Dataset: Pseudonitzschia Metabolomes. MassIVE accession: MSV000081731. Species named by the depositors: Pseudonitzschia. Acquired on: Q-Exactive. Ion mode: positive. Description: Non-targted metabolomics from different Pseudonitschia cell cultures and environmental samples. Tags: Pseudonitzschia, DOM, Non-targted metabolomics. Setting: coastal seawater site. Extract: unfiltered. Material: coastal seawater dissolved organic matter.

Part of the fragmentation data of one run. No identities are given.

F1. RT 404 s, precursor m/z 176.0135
strong (>30%): 106.9920 125.0026
medium (5-30%): 97.0077 148.0186 158.0031 166.0292 176.0136
weak (<5%): 78.9972

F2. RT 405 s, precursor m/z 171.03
strong (>30%): 97.0077 120.0237 130.0080 148.0186
medium (5-30%): 78.9973
weak (<5%): 102.0130

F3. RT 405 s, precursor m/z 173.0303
strong (>30%): 122.0193 150.0143
medium (5-30%): 99.0033 132.0036
weak (<5%): 173.0302

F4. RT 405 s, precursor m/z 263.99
strong (>30%): 222.9614
medium (5-30%): 173.0059 178.9713 240.9718 241.1049
weak (<5%): 194.9663 235.9928

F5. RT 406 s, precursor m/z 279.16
strong (>30%): 279.1583
medium (5-30%): 81.0701 107.0856 135.0806 140.0707 145.1017 173.0968 177.0913 177.1279 182.9903 187.1121 194.9901 195.1015 201.1279 215.1432 219.1383 233.1537 261.1484

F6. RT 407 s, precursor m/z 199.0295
strong (>30%): 106.9919 125.0024 158.0029
medium (5-30%): 97.0076 176.0134
weak (<5%): 78.9971 148.0185

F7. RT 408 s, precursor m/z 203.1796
strong (>30%): 95.0856 147.1170 203.1798
medium (5-30%): 81.0701 93.0700 105.0700 107.0857 109.1013 119.0857 121.1013 123.1169 133.1013 161.1328 175.1483
weak (<5%): 79.0545 91.0543 135.1169 157.1015

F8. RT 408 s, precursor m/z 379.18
strong (>30%): 81.0701 93.0699 95.0855 105.0701 107.0856 109.1013 119.0857 121.1013 123.0803 133.1012 145.1012 173.0963 183.1019 315.1589 319.1540 343.1544 361.1652 379.1747

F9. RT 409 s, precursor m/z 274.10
strong (>30%): 166.9954 182.9903 251.0892
medium (5-30%): 168.9747 173.0060
weak (<5%): 154.9950 174.9857 206.0059

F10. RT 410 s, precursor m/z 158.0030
strong (>30%): 97.0075 106.9918 125.0024
medium (5-30%): 78.9971

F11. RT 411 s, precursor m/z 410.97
strong (>30%): 188.9096 332.9518
medium (5-30%): 78.9407 79.0215 113.0598 152.9329 163.0159 181.0264 202.9252 410.9659
weak (<5%): 105.0184 108.9608 117.9640 194.9435

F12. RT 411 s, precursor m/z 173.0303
strong (>30%): 122.0193 150.0143
medium (5-30%): 99.0033 132.0036
weak (<5%): 173.0302

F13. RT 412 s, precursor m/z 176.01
strong (>30%): 106.9920 125.0026
medium (5-30%): 78.9972 97.0077 148.0186 158.0031 166.0292 176.0136
weak (<5%): 130.0079

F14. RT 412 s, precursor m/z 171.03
strong (>30%): 97.0077 120.0237 130.0080 148.0186
medium (5-30%): 78.9973

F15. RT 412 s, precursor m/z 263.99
strong (>30%): 222.9614
medium (5-30%): 173.0060 178.9714 240.9718 241.1049
weak (<5%): 194.9664 235.9929

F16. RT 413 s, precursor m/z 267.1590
strong (>30%): 151.0756 193.0862 211.0969 249.1487 267.1587
medium (5-30%): 123.0806 165.0914 181.0861 189.1276 207.1383 231.1383
weak (<5%): 81.0702 107.0857 119.0858 133.1013 171.1170 183.1019 203.1434

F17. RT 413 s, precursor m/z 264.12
strong (>30%): 222.9614
medium (5-30%): 173.0060 178.9714 240.9718 241.1049 264.1209
weak (<5%): 194.9663 235.9929

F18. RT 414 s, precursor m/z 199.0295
strong (>30%): 106.9919 125.0025 158.0029
medium (5-30%): 97.0076 176.0134
weak (<5%): 78.9972 148.0185

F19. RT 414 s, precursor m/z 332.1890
strong (>30%): 169.1048 202.1262 248.1318
medium (5-30%): 93.0701 102.0915 127.0578 167.0892 184.1158 186.1314 198.1491 270.1890 296.1679 332.1888
weak (<5%): 107.0856 114.0373 133.1013 135.1172 141.0734

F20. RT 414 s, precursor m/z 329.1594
strong (>30%): 109.0650 115.0392 151.0757 155.1069 183.1019 211.0969
medium (5-30%): 95.0857 107.0857 123.0806 125.0963 149.0964 153.0549 161.0600 165.0913 177.0914 179.0706 195.1017 237.1123

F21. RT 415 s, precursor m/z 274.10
strong (>30%): 166.9954 182.9903 251.0892
medium (5-30%): 168.9747 173.0060
weak (<5%): 154.9952 206.0065

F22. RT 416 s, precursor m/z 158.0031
strong (>30%): 97.0076 106.9918 125.0024
medium (5-30%): 78.9971

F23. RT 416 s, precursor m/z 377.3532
strong (>30%): 377.3533
medium (5-30%): 95.0856 107.0856 109.1013 139.1118 140.1435 157.1702 292.2635 306.2789 360.3267
weak (<5%): 81.0701 84.0810 86.0965 121.1013 133.1013 147.1169 151.1118 203.1799

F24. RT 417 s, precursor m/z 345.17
strong (>30%): 177.0549 201.0552 285.1493 327.1599 345.1692
medium (5-30%): 83.0857 105.0701 107.0859 119.0857 129.0701 133.1013 147.0807 173.0601 175.0755 215.1074 243.1016 244.1091 299.1643

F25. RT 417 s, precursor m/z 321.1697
strong (>30%): 111.0806 139.0755 157.0864 303.1589 321.1689
medium (5-30%): 93.0700 95.0493 95.0856 97.0649 109.0649 119.0857 121.0650 145.1012 165.0914 243.1382 257.1541 275.1642 285.1489

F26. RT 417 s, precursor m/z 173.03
strong (>30%): 122.0193 150.0142
medium (5-30%): 99.0033 132.0036
weak (<5%): 173.0302

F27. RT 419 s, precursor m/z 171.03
strong (>30%): 97.0077 120.0237 130.0080 148.0186
medium (5-30%): 78.9973
weak (<5%): 102.0130

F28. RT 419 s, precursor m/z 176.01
strong (>30%): 106.9920 125.0026
medium (5-30%): 78.9972 97.0077 148.0186 158.0030 166.0292 176.0135
weak (<5%): 130.0079

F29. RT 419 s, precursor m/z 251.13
strong (>30%): 178.9714 222.9614
medium (5-30%): 240.9718 251.1277
weak (<5%): 194.9664

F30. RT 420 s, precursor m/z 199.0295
strong (>30%): 106.9919 125.0024 158.0029
medium (5-30%): 97.0076 176.0134
weak (<5%): 78.9972 148.0185

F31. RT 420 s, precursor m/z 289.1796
strong (>30%): 205.1227
medium (5-30%): 135.0805 145.1014 175.0017 187.1121 219.1383 243.0997 266.1168 289.1799
weak (<5%): 119.0857 133.1013 147.0807 159.1170 163.1119 185.1327 231.1382 271.1087 271.1693

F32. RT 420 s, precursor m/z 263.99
strong (>30%): 222.9614
medium (5-30%): 173.0060 178.9714 235.9930 240.9718 241.1049
weak (<5%): 154.9953 194.9662

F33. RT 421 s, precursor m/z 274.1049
strong (>30%): 166.9953 173.0059 182.9902 251.0891
medium (5-30%): 168.9746 274.1055
weak (<5%): 154.9951 157.0864 206.0062 251.0454

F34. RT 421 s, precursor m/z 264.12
strong (>30%): 222.9614
medium (5-30%): 173.0059 178.9713 240.9718 241.1049 264.1205
weak (<5%): 154.9952 194.9663 235.9928

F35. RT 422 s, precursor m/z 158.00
strong (>30%): 97.0076 106.9919 125.0024
medium (5-30%): 78.9972

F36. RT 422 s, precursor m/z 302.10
strong (>30%): 182.9903 194.9903 279.0843
medium (5-30%): 261.1083 279.1180
weak (<5%): 166.9956 173.0057 176.9798 184.9693 243.0976 261.0739 302.1008

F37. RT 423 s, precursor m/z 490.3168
strong (>30%): 110.0966 472.3064 490.3176
medium (5-30%): 93.0701 416.3161
weak (<5%): 79.0543 81.0702 91.0544 95.0494 105.0699 107.0858 109.0648 133.1008 145.1009 157.1014 454.2954 462.3228 467.1497

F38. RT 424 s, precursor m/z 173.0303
strong (>30%): 122.0193 150.0142
medium (5-30%): 99.0033 132.0036
weak (<5%): 173.0302

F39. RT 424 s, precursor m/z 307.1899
strong (>30%): 151.0756 207.1383 307.1902
medium (5-30%): 109.0649 119.0855 123.0806 141.0548 189.1276 231.1382 249.1488 289.1798
weak (<5%): 109.1014 121.1014 127.0754 145.1011 165.0913 213.1275 271.1693

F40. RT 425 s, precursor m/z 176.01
strong (>30%): 106.9919 125.0025
medium (5-30%): 78.9972 97.0076 148.0185 158.0030 166.0291 176.0134

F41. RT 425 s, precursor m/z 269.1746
strong (>30%): 97.0649 107.0856 125.0962 167.1069 193.1225 251.1643
medium (5-30%): 109.0649 121.1013 125.0599 135.0805 142.0991 149.0963 191.1432 209.1537 222.9614 233.1539 239.1643 269.1758

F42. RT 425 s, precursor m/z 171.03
strong (>30%): 97.0077 120.0236 130.0080 148.0185
medium (5-30%): 78.9972
weak (<5%): 102.0130

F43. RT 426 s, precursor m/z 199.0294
strong (>30%): 106.9919 125.0024 158.0028
medium (5-30%): 97.0076 176.0133
weak (<5%): 78.9971 148.0184

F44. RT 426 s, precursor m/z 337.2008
strong (>30%): 97.0285 151.0756 235.1331 337.2007
medium (5-30%): 129.0547 175.1119 189.1275 207.1383 217.1228 305.1740
weak (<5%): 123.0805 161.0963 179.0705 191.1432 249.1120 319.1902

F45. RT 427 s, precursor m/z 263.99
strong (>30%): 222.9614
medium (5-30%): 173.0059 178.9713 240.9718 241.1049
weak (<5%): 154.9953 194.9662 235.9930

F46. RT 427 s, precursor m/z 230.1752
strong (>30%): 170.1542 198.1490
medium (5-30%): 88.1122 111.0442
weak (<5%): 85.0650 115.0755 129.0548 230.1730

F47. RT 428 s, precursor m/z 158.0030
strong (>30%): 97.0076 106.9919 125.0024
medium (5-30%): 78.9972

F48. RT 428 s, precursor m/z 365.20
strong (>30%): 93.0699 95.0492 107.0856 109.0648 119.0855 121.0649 121.1013 123.0807 149.0965 157.1010 159.1171 287.1633 301.1798 329.1747 342.1322 347.1851 365.1956
medium (5-30%): 145.1016

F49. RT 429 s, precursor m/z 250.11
strong (>30%): 182.0497 250.1122
medium (5-30%): 194.0497
weak (<5%): 134.0461 226.9244

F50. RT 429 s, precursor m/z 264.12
strong (>30%): 222.9614
medium (5-30%): 173.0059 178.9713 240.9718 241.1049 264.1207
weak (<5%): 194.9662 235.9929

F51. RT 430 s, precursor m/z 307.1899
strong (>30%): 151.0756 207.1382
medium (5-30%): 109.0649 123.0805 189.1276 249.1486 289.1793 307.1899
weak (<5%): 127.0755 145.1013 213.1275 231.1382 233.1174 251.1279 271.1693

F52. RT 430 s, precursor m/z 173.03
strong (>30%): 122.0193 150.0142
medium (5-30%): 99.0033 130.1591 132.0036
weak (<5%): 173.0302

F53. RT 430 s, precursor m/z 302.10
strong (>30%): 182.9903 194.9903 279.0839
medium (5-30%): 302.0998
weak (<5%): 166.9953 176.9796

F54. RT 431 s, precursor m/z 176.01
strong (>30%): 106.9920 125.0026
medium (5-30%): 97.0077 148.0186 158.0030 166.0292 176.0135
weak (<5%): 78.9972 130.0079

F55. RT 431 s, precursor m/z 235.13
strong (>30%): 151.0756 177.0912 235.1331
medium (5-30%): 123.0806 147.1170 175.1120 179.0705 188.9731 189.1276 206.9839 217.1226
weak (<5%): 105.0700 109.0648 119.0857 175.0754 176.0469 193.1226 203.0704

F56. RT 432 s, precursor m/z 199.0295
strong (>30%): 106.9919 125.0025 158.0029
medium (5-30%): 97.0076 176.0134
weak (<5%): 78.9972 148.0185

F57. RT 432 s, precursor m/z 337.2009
strong (>30%): 97.0286 151.0756 235.1332 337.2007
medium (5-30%): 129.0546 175.1122 189.1277 191.1429 207.1383 217.1231 305.1736
weak (<5%): 119.0857 123.0804 133.1014 161.0965 179.0707 319.1529 319.1904

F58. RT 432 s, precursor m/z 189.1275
strong (>30%): 171.1170 189.1275
medium (5-30%): 105.0700 119.0856 145.1013 147.1169 148.0186 156.0936 159.1170 166.0293 174.1040
weak (<5%): 131.0856 133.0649 133.1012 143.0857 147.0806 161.1326

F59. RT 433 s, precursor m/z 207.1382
strong (>30%): 85.0286 105.0700 119.0857 121.1013 123.1169 147.0806 147.1169 189.1275 207.1382
medium (5-30%): 107.0856 109.0649 131.0857 139.1119 145.1014 149.0963 151.0755 156.0936 174.1041

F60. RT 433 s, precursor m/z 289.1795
strong (>30%): 231.1383 271.1693 289.1798
medium (5-30%): 85.0650 135.0805 163.1120 175.0016 175.0756 185.1327 187.1120 189.1275 205.1226 213.1277 219.1384 229.1585 243.1004 247.1685 266.1168

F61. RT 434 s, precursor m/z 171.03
strong (>30%): 97.0077 120.0237 130.0080 148.0186
medium (5-30%): 78.9973
weak (<5%): 102.0130

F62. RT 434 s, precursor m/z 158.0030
strong (>30%): 97.0076 106.9919 125.0024
medium (5-30%): 78.9972

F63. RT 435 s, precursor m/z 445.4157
strong (>30%): 84.0810 445.4157
medium (5-30%): 138.1279 140.1435 208.2063 274.2530 292.2634

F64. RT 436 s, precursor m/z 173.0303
strong (>30%): 122.0193 150.0142
medium (5-30%): 99.0033 132.0036
weak (<5%): 173.0302

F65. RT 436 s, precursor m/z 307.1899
strong (>30%): 151.0756 307.1889
medium (5-30%): 93.0700 95.0857 109.0650 111.0806 119.0856 123.0807 133.1012 145.1015 173.0964 187.1118 189.1278 207.1381 247.1330 271.1695 289.1439 289.1798

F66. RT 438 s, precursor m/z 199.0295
strong (>30%): 106.9918 125.0024 158.0028
medium (5-30%): 97.0076 176.0133
weak (<5%): 78.9971 148.0184

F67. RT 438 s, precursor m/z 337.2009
strong (>30%): 97.0285 151.0756 235.1332 337.2007
medium (5-30%): 123.0805 129.0546 175.1119 189.1275 191.1430 207.1383 217.1228 305.1741
weak (<5%): 81.0701 107.0856 138.1041 161.0962 179.0706 319.1900

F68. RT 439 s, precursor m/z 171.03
strong (>30%): 97.0077 120.0236 130.0080 148.0185
medium (5-30%): 78.9972
weak (<5%): 102.0130

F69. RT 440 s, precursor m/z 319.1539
strong (>30%): 319.1531
medium (5-30%): 107.0856 108.0810 131.0856 145.1019 157.1015 165.0551 171.1173 173.0964 191.1071 227.1437 247.1455 255.1378 259.1315 261.1126 273.1487 301.1430 301.1797

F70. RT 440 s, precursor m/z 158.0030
strong (>30%): 97.0076 106.9919 125.0024
medium (5-30%): 78.9971

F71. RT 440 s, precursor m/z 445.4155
strong (>30%): 84.0810 292.2634 445.4158
medium (5-30%): 138.1279 140.1435 208.2064 274.2530

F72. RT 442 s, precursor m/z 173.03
strong (>30%): 122.0193 150.0142
medium (5-30%): 99.0033 132.0036
weak (<5%): 173.0302

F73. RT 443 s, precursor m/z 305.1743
strong (>30%): 109.0649 173.0963 305.1744
medium (5-30%): 81.0701 107.0856 137.0598 151.0755 161.0961 201.1273 203.1068 227.1435 229.1226 231.1019 245.1538 259.1696 263.1641 287.1283 287.1641

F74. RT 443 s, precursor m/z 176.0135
strong (>30%): 106.9920 125.0026
medium (5-30%): 97.0077 148.0186 158.0031 166.0292 176.0135
weak (<5%): 78.9972
